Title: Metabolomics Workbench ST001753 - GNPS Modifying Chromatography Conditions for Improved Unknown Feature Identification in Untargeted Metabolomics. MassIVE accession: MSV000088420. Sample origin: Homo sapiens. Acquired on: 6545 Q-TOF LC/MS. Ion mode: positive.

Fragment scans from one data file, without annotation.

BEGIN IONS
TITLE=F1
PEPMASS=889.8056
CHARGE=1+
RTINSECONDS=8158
81.069 76
226.949 197
264.271 99
449.872 67
550.836 48
575.484 71
601.504 81
844.708 52
871.869 277
889.802 999
END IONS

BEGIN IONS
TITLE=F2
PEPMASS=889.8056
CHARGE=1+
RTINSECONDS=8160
58.072 93
123.115 81
267.920 28
441.901 51
481.864 65
575.516 58
577.508 33
747.240 133
871.876 140
889.806 999
END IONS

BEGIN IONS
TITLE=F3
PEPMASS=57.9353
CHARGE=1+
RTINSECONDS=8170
42.034 294
43.042 27
55.934 75
56.048 48
57.935 999
END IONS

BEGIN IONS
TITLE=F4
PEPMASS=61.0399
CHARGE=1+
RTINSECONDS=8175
44.014 999
44.051 798
44.077 22
45.054 900
END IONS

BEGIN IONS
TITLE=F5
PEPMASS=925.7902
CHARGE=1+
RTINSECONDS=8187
109.097 314
315.266 513
518.159 320
575.500 434
576.505 728
602.506 600
626.516 536
628.534 866
652.536 439
908.772 999
END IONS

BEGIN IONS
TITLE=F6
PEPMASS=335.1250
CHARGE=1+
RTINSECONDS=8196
91.105 46
154.966 473
168.864 226
254.864 129
258.988 291
291.052 373
303.140 363
306.260 70
317.269 280
335.121 999
END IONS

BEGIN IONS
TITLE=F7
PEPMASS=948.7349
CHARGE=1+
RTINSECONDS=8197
107.086 30
184.102 26
261.214 22
312.243 28
540.885 27
603.527 91
628.519 25
649.506 25
880.741 999
881.742 146
END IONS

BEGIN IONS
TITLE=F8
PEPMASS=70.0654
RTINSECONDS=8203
41.038 999
55.042 348
END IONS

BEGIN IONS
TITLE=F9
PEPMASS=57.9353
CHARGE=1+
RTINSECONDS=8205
42.034 204
42.060 5
43.042 64
56.050 51
57.935 999
END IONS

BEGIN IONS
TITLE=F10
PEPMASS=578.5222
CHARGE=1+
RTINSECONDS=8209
82.072 102
83.086 252
95.088 173
105.070 89
152.151 91
226.948 104
241.246 93
374.998 94
533.233 94
578.521 999
END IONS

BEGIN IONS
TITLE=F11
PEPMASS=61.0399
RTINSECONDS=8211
44.014 999
45.053 417
45.078 14
46.061 117
END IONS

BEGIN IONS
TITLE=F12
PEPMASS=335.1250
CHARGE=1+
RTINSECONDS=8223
57.068 271
82.943 338
90.976 999
93.069 437
109.104 550
159.044 229
197.128 188
201.122 201
228.910 348
253.141 562
END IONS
